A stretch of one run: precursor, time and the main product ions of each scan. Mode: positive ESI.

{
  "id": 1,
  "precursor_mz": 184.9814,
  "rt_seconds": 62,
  "moz": [97.991,98.959,104.062,104.959,113.963,116.972,118.966,122.965,122.989,127.918,128.957,133.976,138.967,148.962,156.972,169.900,176.980],
  "intensity": [34.6,30.8,29.2,30.8,20.0,100.0,25.4,34.6,11.5,13.8,26.9,45.4,28.5,19.2,30.8,16.1,22.3]
}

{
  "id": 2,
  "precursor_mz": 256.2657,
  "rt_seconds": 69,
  "moz": [120.951,140.973,144.979,151.010,156.909,170.919,173.090,173.911,173.937,181.791,198.930,199.954,200.931,216.930,217.919,218.931,219.942,238.934,239.960,240.925,252.944,253.958],
  "intensity": [34.4,39.8,36.5,46.2,44.1,32.3,28.0,49.5,58.1,49.5,35.5,54.8,100.0,37.6,37.6,43.0,53.8,47.3,19.4,32.3,31.2,43.0]
}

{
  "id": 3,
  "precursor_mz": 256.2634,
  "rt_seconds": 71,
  "moz": [105.067,117.958,121.083,148.965,153.049,157.971,163.978,167.916,168.991,169.931,180.917,193.962,198.925,199.911,200.909,208.920,218.928,230.923,234.947,236.938,236.981],
  "intensity": [36.7,35.7,27.5,52.1,41.8,41.8,59.2,49.0,24.5,32.6,42.8,49.0,36.7,34.7,52.1,36.7,32.6,34.7,100.0,47.9,37.7]
}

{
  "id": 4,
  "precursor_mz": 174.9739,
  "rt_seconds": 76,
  "moz": [88.982,91.076,104.943,120.857,120.955,124.968,130.072,133.934,134.943,138.952,139.959,140.950,150.956,156.963,157.963,159.041,165.078,166.963,174.974],
  "intensity": [22.1,13.4,25.0,15.7,52.9,23.3,16.9,28.5,51.8,100.0,23.3,20.3,19.8,44.2,27.3,14.5,16.3,27.3,30.8]
}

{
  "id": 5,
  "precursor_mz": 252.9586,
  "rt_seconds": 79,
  "moz": [92.038,104.104,154.978,165.895,166.904,167.916,168.975,174.983,178.931,180.920,198.912,198.934,201.058,208.931,214.923,216.942,232.930,234.950,235.152,235.951,236.944,250.991],
  "intensity": [22.4,22.9,18.8,19.4,24.1,21.8,21.8,24.1,15.9,30.6,24.1,100.0,18.8,23.5,17.7,47.7,19.4,60.6,20.6,19.4,21.2,22.9]
}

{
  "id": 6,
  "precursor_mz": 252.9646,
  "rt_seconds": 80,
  "moz": [87.112,104.102,120.956,128.905,128.991,140.915,141.021,164.994,177.921,180.936,186.939,194.948,196.895,198.927,200.942,216.939,217.939,218.892,234.949,236.930,236.958,240.944],
  "intensity": [34.3,40.0,36.2,42.8,49.5,35.2,40.0,39.0,74.3,59.0,41.9,40.9,40.9,100.0,48.6,63.8,40.9,50.5,78.1,49.5,43.8,44.8]
}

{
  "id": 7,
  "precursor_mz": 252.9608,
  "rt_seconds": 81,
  "moz": [112.089,124.004,136.059,142.020,154.931,166.958,178.915,188.983,194.900,198.926,200.926,203.936,205.114,216.944,218.939,228.236,230.920,234.948,235.954,239.929,251.124,252.965],
  "intensity": [32.4,26.9,31.7,28.3,35.9,29.0,32.4,26.9,26.9,86.2,29.0,24.1,24.1,75.9,29.0,38.6,33.8,100.0,33.1,33.1,24.8,35.9]
}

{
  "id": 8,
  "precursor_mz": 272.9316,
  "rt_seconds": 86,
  "moz": [125.099,127.127,136.064,139.068,139.108,174.902,174.986,184.977,187.135,194.906,195.067,198.908,201.920,213.008,214.914,215.923,216.084,226.919,235.128,237.923,251.920,254.920],
  "intensity": [43.1,38.2,38.2,30.4,36.3,32.3,33.3,52.9,42.2,52.0,37.3,50.0,34.3,45.1,41.2,56.9,44.1,100.0,33.3,33.3,40.2,31.4]
}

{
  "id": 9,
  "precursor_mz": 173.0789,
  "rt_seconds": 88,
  "moz": [45.955,90.905,97.079,106.961,120.926,124.009,131.073,134.944,138.953,139.000,141.028,141.068,152.952,155.003,156.963,158.971],
  "intensity": [68.1,30.9,50.0,52.1,45.8,29.8,37.2,41.5,100.0,42.6,9.6,47.9,57.5,41.5,73.4,43.6]
}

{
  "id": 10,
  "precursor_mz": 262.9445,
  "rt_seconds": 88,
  "moz": [104.959,120.969,130.888,134.938,136.924,164.920,164.971,173.130,182.979,183.108,184.128,194.925,198.929,199.965,200.954,206.934,208.920,216.936,224.926,234.952,235.929,252.884],
  "intensity": [49.5,44.1,37.6,40.9,49.5,40.9,44.1,50.5,55.9,45.2,50.5,45.2,100.0,40.9,43.0,37.6,35.5,53.8,44.1,73.1,41.9,50.5]
}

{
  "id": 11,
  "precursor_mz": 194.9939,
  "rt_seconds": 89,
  "moz": [104.959,109.048,110.006,114.973,116.925,120.954,128.019,131.951,131.977,133.932,134.940,135.051,138.951,151.005,156.961,158.963,159.981,172.962,174.968,174.989,175.933,188.978],
  "intensity": [32.2,47.8,14.4,55.6,34.4,53.3,45.6,51.1,30.0,42.2,51.1,40.0,52.2,48.9,100.0,46.7,53.3,50.0,53.3,58.9,33.3,51.1]
}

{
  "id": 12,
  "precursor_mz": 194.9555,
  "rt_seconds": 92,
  "moz": [87.941,100.955,116.934,120.953,136.975,154.941,156.956,158.974,159.020,163.988,169.068,171.095,174.974,177.897,180.222],
  "intensity": [43.5,37.0,41.3,43.5,33.7,26.1,100.0,53.3,46.7,51.1,43.5,20.7,33.7,40.2,31.5]
}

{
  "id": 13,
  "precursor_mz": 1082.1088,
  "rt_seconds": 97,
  "moz": [144.081,160.891,161.106,193.046,464.054,586.102,790.674,888.612,900.141],
  "intensity": [83.0,19.7,100.0,21.8,4.1,10.2,21.8,25.2,33.3]
}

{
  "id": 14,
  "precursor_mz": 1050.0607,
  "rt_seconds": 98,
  "moz": [129.052,131.063,133.042,180.109,369.194,857.578,912.051,943.923,944.015,945.018,1005.974],
  "intensity": [100.0,16.4,15.7,18.1,15.7,12.3,11.9,4.4,13.0,9.2,8.9]
}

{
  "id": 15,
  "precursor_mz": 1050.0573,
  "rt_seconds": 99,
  "moz": [127.034,129.053,129.070,767.684,782.623,834.646,838.590,847.750,887.264,945.042,953.400,1005.936,1015.129],
  "intensity": [21.3,100.0,15.4,7.2,14.0,10.4,15.8,26.7,16.7,14.9,15.8,14.0,20.8]
}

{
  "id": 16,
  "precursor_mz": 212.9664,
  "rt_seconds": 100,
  "moz": [92.897,97.961,98.965,104.959,106.967,122.940,132.952,135.081,137.892,138.965,149.101,153.051,156.977,170.965,174.991,194.911],
  "intensity": [34.4,33.6,33.6,33.6,26.2,30.3,35.3,27.1,36.9,100.0,33.6,45.1,62.3,40.2,41.8,33.6]
}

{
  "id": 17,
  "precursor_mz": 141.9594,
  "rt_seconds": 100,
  "moz": [115.056,117.067,124.972,128.053],
  "intensity": [100.0,31.5,50.4,16.2]
}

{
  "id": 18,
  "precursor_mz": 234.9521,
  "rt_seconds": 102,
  "moz": [97.065,100.955,104.957,112.927,116.931,120.949,121.967,122.971,123.119,132.899,136.899,150.919,150.961,156.972,160.952,168.922,186.934,191.936,199.936,216.942,224.839,234.951],
  "intensity": [36.4,38.4,45.5,60.6,52.5,33.3,34.4,38.4,34.4,41.4,42.4,37.4,33.3,55.6,43.4,42.4,43.4,51.5,50.5,67.7,42.4,100.0]
}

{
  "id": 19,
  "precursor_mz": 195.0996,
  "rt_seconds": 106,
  "moz": [116.933,134.905,138.960,140.950,152.960,156.958,158.973,174.878,174.976,175.880],
  "intensity": [50.0,46.8,60.6,52.1,48.9,100.0,34.0,56.4,84.0,13.8]
}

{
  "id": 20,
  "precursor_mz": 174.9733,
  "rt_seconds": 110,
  "moz": [98.978,104.943,111.962,112.002,119.894,120.949,122.934,122.956,122.987,132.063,134.941,135.076,138.951,139.037,140.961,152.948,155.035,156.964,158.969,163.983,164.879],
  "intensity": [24.8,32.9,32.3,25.5,23.6,28.6,22.4,31.1,5.6,26.7,28.0,22.4,100.0,14.3,47.8,24.8,19.9,76.4,49.7,5.6,11.2]
}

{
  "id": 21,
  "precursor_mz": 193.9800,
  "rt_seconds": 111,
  "moz": [95.087,104.967,106.944,110.039,115.060,120.038,134.945,136.975,143.969,171.041],
  "intensity": [42.2,43.1,38.2,30.4,14.7,35.3,100.0,37.3,49.0,40.2]
}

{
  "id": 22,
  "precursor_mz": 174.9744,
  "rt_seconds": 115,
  "moz": [88.982,105.940,106.993,116.979,120.923,120.950,130.160,138.953,139.955,140.959,156.959,166.966,174.973],
  "intensity": [26.6,27.3,43.8,27.3,35.9,28.9,11.7,100.0,32.8,25.0,93.0,38.3,61.7]
}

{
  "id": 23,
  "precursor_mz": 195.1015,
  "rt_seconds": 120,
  "moz": [116.927,120.955,121.087,122.954,134.942,136.936,138.954,156.964,170.084,174.974],
  "intensity": [32.2,32.2,41.3,33.1,38.8,30.6,100.0,28.9,28.9,28.9]
}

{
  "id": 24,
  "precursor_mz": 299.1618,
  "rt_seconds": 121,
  "moz": [107.945,129.947,136.062,136.920,155.070,182.977,185.928,196.909,204.935,212.915,213.935,229.172,232.869,232.942,242.879,260.888,263.253,269.016,269.908,290.898],
  "intensity": [4.7,4.7,100.0,7.5,31.8,30.8,31.8,31.8,49.5,40.2,15.9,39.3,21.5,17.8,33.6,33.6,19.6,14.0,45.8,42.1]
}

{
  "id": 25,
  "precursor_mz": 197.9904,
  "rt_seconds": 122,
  "moz": [95.089,100.937,101.973,106.996,116.933,116.974,120.921,120.958,127.938,128.946,134.940,138.957,140.962,142.982,155.916,156.959,156.976,157.107,158.976,174.970,175.002,197.989],
  "intensity": [31.5,28.5,11.5,33.9,21.2,24.9,28.5,18.8,30.3,22.4,26.7,100.0,33.9,23.6,8.5,11.5,21.2,13.3,24.9,68.5,33.3,21.8]
}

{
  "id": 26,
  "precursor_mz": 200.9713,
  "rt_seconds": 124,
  "moz": [67.021,78.878,101.951,115.957,116.934,120.956,122.947,123.031,123.086,134.945,136.992,138.951,139.946,140.960,153.954,156.974,156.992,158.964,159.968,171.031,174.860,198.922],
  "intensity": [47.1,48.0,54.9,33.3,44.1,100.0,48.0,61.8,42.2,38.2,42.2,31.4,36.3,89.2,41.2,83.3,37.3,34.3,23.5,30.4,31.4,40.2]
}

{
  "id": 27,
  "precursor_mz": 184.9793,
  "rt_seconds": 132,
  "moz": [88.952,97.970,98.963,100.960,103.062,106.965,116.930,116.970,117.969,118.949,118.968,122.967,124.975,126.967,129.961,130.957,138.964,140.962,148.958,157.973,158.961,174.965],
  "intensity": [46.9,37.4,39.1,32.2,46.1,26.1,27.8,50.4,29.6,47.8,50.4,41.7,33.0,100.0,44.3,35.6,66.9,33.9,33.9,36.5,34.8,33.9]
}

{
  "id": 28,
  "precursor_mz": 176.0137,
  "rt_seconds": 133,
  "moz": [92.903,100.955,111.981,112.009,116.979,120.940,120.980,122.947,124.977,128.964,129.163,134.945,138.952,139.952,140.943,140.963,148.945,156.962,172.965],
  "intensity": [32.6,39.1,45.6,34.8,51.1,91.3,9.8,100.0,61.9,56.5,53.2,43.5,55.4,44.6,23.9,41.3,14.1,44.6,13.0]
}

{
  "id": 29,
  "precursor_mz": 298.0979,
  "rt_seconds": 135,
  "moz": [130.888,136.058,137.064,138.965,139.938,146.033,152.056,164.925,165.918,209.977,218.886,227.131,230.929,233.063,233.927,236.895,245.005,250.865,279.823],
  "intensity": [37.2,100.0,20.0,15.9,33.1,25.5,21.4,22.8,26.2,23.4,26.9,25.5,33.1,28.3,37.2,9.0,14.5,21.4,29.0]
}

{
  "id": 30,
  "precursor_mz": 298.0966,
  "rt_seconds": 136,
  "moz": [136.061,137.064,146.921,158.923,160.924,163.963,177.897,190.925,194.920,217.014,227.089,231.949,242.156,281.827],
  "intensity": [100.0,32.0,42.6,27.1,5.7,29.5,43.4,26.2,32.0,15.6,22.1,33.6,16.4,17.2]
}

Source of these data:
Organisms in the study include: Acropora, Porites
Mass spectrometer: maXis
Study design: Coral holobionts on remote reef islands were sampled along transects across the interface with competing algae or other corals. Samples A to E run from coral, through the interaction zone, into the competitor. The study tests how self versus non-self interactions change the coral metabolome.
Preparation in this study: Tissue discs extracted in 70% methanol/30% water; Bruker maXis qTOF, water-acetonitrile gradient with 0.1% formic acid, 0.5 ml/min, positive mode data-dependent MS/MS.
Material: coral or algae tissue disc
Transect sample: A
Setting: Malden island
Extract: 70% methanol
Method: maXis qTOF positive mode
Data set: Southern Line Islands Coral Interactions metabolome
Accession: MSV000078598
